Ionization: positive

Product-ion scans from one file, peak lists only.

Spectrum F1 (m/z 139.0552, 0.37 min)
(77.0274,100)
(92.1102,59)
(92.0464,54)

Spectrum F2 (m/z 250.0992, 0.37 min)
(250.0995,100)
(137.0300,20)
(232.0888,9)

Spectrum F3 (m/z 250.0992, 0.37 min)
(250.0994,100)
(232.0892,10)
(137.0300,10)

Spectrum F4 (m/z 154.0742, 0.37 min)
(89.0548,100)
(136.0637,86)
(154.0741,75)
(107.0654,53)
(90.0946,13)
(137.1035,12)
(123.0069,4)
(136.0987,2)

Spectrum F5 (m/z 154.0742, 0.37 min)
(89.0549,100)
(136.0638,83)
(154.0742,68)
(107.0655,49)
(90.0946,11)
(137.1037,10)

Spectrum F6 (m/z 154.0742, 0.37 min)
(89.0549,100)
(136.0638,87)
(154.0741,77)
(107.0655,50)

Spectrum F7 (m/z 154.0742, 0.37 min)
(89.0548,100)
(136.0637,87)
(154.0740,69)
(107.0654,47)

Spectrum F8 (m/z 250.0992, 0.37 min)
(250.0995,100)
(137.0300,16)
(232.0890,11)

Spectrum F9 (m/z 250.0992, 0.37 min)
(250.0994,100)
(232.0887,9)
(137.0300,8)

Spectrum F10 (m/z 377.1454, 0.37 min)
(377.1458,100)
(209.0728,11)
(191.0621,4)

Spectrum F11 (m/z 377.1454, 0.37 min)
(377.1456,100)
(209.0726,12)
(191.0620,5)

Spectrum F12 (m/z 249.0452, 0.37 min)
(77.0274,100)
(124.0185,98)
(155.9906,84)

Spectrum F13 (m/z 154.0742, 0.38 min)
(115.0479,100)
(141.0469,75)
(122.0844,35)
(137.0299,33)
(154.0742,14)
(94.0620,12)
(117.0483,10)
(125.0760,8)
(139.0552,7)
(142.0503,4)
(110.0569,3)
(116.0512,3)
(139.0303,3)

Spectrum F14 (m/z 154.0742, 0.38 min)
(89.0548,100)
(136.0637,84)
(154.0745,73)
(107.0654,49)
(90.0946,12)
(137.1036,12)
(124.0186,8)
(77.0097,7)
(123.0070,5)
(106.0079,3)
(136.0985,2)
(89.0911,2)

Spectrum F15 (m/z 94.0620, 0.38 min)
(47.0533,100)
(94.0620,50)

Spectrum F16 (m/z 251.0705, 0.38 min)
(137.0300,100)

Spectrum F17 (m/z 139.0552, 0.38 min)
(92.0465,100)
(77.0275,99)
(139.0552,69)
(121.0448,46)
(92.0589,28)

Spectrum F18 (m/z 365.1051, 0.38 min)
(365.1055,100)
(364.9843,1)
(365.2013,1)
(365.2255,1)

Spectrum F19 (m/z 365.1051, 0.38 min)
(365.1053,100)
(137.0300,1)

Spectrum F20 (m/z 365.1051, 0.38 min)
(365.1056,100)

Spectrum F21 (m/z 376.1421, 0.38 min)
(376.1423,100)
(209.0728,14)
(208.0693,5)
(191.0622,5)

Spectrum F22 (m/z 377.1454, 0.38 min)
(377.1458,100)
(209.0728,9)
(191.0621,3)

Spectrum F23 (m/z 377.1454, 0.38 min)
(377.1457,100)
(209.0729,11)
(191.0625,3)

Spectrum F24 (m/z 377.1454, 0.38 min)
(377.1461,100)
(209.0730,10)

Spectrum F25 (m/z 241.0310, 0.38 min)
(241.0325,100)
(151.9836,74)

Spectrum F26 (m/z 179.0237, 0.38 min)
(179.0239,100)
(179.1266,18)

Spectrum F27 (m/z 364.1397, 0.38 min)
(137.0300,100)
(250.0994,23)
(364.1418,3)
(155.1274,2)

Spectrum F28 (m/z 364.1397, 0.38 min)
(137.0300,100)
(250.0993,23)

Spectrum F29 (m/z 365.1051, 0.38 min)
(365.1055,100)
(305.0849,1)

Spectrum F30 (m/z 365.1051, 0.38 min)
(365.1053,100)

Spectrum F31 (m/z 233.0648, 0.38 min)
(233.0646,100)
(231.0546,10)

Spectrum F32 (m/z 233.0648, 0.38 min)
(233.0642,100)

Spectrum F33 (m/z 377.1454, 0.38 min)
(377.1456,100)
(209.0728,12)
(191.0621,5)

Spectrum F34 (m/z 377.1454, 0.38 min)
(377.1456,100)
(209.0729,13)
(191.0623,5)

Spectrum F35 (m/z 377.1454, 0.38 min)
(377.1458,100)
(209.0727,14)

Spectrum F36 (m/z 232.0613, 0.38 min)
(232.0616,100)
(144.9930,9)

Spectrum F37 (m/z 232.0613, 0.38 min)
(232.0615,100)
(144.9931,9)

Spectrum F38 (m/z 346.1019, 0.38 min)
(346.1018,100)

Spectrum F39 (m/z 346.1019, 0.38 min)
(232.0615,100)
(88.0393,8)
(144.9928,8)

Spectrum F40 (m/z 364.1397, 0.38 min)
(137.0300,100)
(250.0994,18)
(210.0789,4)
(90.0942,4)
(155.1273,3)

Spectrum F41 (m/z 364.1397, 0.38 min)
(137.0300,100)
(250.0994,18)

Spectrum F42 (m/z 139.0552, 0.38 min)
(92.0465,100)
(77.0274,97)
(139.0553,66)
(121.0448,44)
(92.0589,27)

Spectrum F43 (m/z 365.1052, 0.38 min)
(365.1055,100)

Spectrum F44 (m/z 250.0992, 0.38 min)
(250.0994,100)
(137.0300,13)
(232.0889,6)

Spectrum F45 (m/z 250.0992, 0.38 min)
(250.0995,100)
(137.0300,9)
(232.0885,6)

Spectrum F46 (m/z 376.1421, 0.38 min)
(376.1423,100)
(209.0727,15)
(208.0696,5)
(191.0623,4)

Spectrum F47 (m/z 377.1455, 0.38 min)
(377.1460,100)
(209.0729,9)
(191.0622,3)

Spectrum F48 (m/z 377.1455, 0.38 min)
(377.1457,100)
(209.0728,12)
(191.0620,3)

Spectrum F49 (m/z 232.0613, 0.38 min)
(232.0616,100)
(144.9931,7)

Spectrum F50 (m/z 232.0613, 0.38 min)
(232.0615,100)
(144.9930,5)

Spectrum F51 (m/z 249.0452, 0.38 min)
(249.0452,100)
(155.9906,67)
(124.0186,42)

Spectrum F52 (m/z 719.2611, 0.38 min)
(365.1052,100)
(377.1457,40)

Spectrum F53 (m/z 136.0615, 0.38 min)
(136.0620,100)
(89.0548,7)

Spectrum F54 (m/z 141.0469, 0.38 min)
(141.0470,100)
(141.0343,16)
(141.0694,1)
(141.0756,1)

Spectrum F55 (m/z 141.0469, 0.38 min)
(141.0473,100)
(113.9637,2)
(72.9372,1)

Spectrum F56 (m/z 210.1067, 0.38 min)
(143.0719,100)
(210.1057,34)
(174.0857,33)
(150.0858,29)
(192.0965,25)

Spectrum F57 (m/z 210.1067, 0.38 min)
(143.0718,100)
(210.1049,43)

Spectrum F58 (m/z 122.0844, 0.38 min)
(75.0756,100)
(122.0845,42)

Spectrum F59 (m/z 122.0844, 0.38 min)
(75.0756,100)
(122.0845,38)
(79.0543,4)

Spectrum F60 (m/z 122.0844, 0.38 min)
(75.0756,100)
(122.0846,40)
(79.0542,7)

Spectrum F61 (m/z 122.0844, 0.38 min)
(75.0756,100)
(122.0845,41)
(79.0542,9)

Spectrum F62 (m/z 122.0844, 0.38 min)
(75.0756,100)
(122.0844,43)
(79.0543,16)

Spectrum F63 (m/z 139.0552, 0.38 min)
(115.0479,100)
(122.0844,35)
(137.0299,33)
(94.0620,12)
(117.0483,10)
(125.0760,8)
(139.0552,7)
(110.0569,3)
(116.0512,3)

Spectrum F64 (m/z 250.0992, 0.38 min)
(250.0994,100)
(137.0300,8)
(232.0887,6)

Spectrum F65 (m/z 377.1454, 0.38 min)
(377.1459,100)
(209.0730,10)
(191.0621,3)

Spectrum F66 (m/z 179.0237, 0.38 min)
(141.0469,100)
(122.0844,47)
(157.0418,24)
(125.0760,10)
(179.0237,7)
(142.0502,6)
(158.1539,5)
(123.0804,2)

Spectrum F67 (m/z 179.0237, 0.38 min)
(179.0239,100)
(179.1268,8)
(179.0647,5)

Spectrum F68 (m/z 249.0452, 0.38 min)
(249.0452,100)
(155.9906,66)
(124.0185,37)
(126.0341,23)
(77.0274,19)
(202.0366,11)
(158.0063,8)
(232.0886,8)

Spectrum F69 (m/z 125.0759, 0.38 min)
(78.0672,100)
(125.0761,74)
(107.0654,47)
(60.0566,29)
(89.0547,3)

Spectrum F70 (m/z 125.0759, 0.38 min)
(78.0672,100)
(125.0762,66)
(107.0655,43)
(60.0566,31)
(84.9597,17)

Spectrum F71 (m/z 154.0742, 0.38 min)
(89.0548,100)
(136.0637,88)
(154.0741,78)
(107.0654,49)
(90.0946,15)
(137.1035,15)
(123.0069,7)
(136.0987,3)
(62.9818,3)

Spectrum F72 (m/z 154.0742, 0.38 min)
(89.0549,100)
(136.0638,84)
(154.0742,78)
(107.0654,49)
(90.0946,11)
(137.1037,11)

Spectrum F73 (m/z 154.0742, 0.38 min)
(89.0549,100)
(136.0638,85)
(154.0742,70)
(107.0655,49)

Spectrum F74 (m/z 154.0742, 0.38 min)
(89.0549,100)
(136.0638,87)
(154.0741,71)
(107.0654,47)

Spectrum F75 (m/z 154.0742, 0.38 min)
(89.0548,100)
(136.0637,88)
(154.0739,72)
(107.0654,49)

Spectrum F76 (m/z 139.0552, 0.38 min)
(92.1102,100)
(77.0274,81)
(92.0464,77)
(139.0560,52)
(121.0448,34)
(92.0589,22)

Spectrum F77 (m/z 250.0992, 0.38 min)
(250.0994,100)
(137.0300,12)
(232.0888,6)

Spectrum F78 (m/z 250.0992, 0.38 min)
(250.0993,100)
(137.0299,8)
(232.0888,6)

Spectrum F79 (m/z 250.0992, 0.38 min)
(250.0994,100)
(137.0300,8)
(232.0891,6)

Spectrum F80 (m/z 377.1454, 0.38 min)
(377.1458,100)
(209.0728,10)
(191.0619,3)

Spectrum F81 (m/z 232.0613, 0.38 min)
(232.0615,100)
(144.9931,6)

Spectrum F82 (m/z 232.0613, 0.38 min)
(232.0616,100)
(144.9931,7)

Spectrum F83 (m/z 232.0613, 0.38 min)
(232.0616,100)
(144.9931,6)

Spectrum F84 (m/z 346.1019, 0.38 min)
(232.0614,100)

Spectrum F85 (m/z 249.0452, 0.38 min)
(249.0453,100)
(155.9906,63)
(124.0186,36)
(126.0342,23)
(77.0274,19)
(202.0366,11)
(232.0887,8)
(158.0062,7)

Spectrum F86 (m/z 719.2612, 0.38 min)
(365.1053,100)
(377.1454,39)
(366.1083,5)

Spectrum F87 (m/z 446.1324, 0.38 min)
(284.0800,100)
(446.1326,66)
(122.0271,33)
(146.0272,24)
(85.0284,18)

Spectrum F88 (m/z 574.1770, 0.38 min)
(232.0615,100)
(365.1052,15)
(574.1776,10)
(144.9930,2)

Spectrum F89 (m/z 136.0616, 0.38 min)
(136.0616,100)

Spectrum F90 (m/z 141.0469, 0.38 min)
(141.0469,100)
(141.0343,15)
(141.0696,1)
(141.0753,1)

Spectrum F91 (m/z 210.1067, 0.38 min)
(143.0718,100)
(123.0111,46)
(88.0757,41)
(174.0858,34)
(130.0685,34)
(192.0963,32)
(150.0858,29)
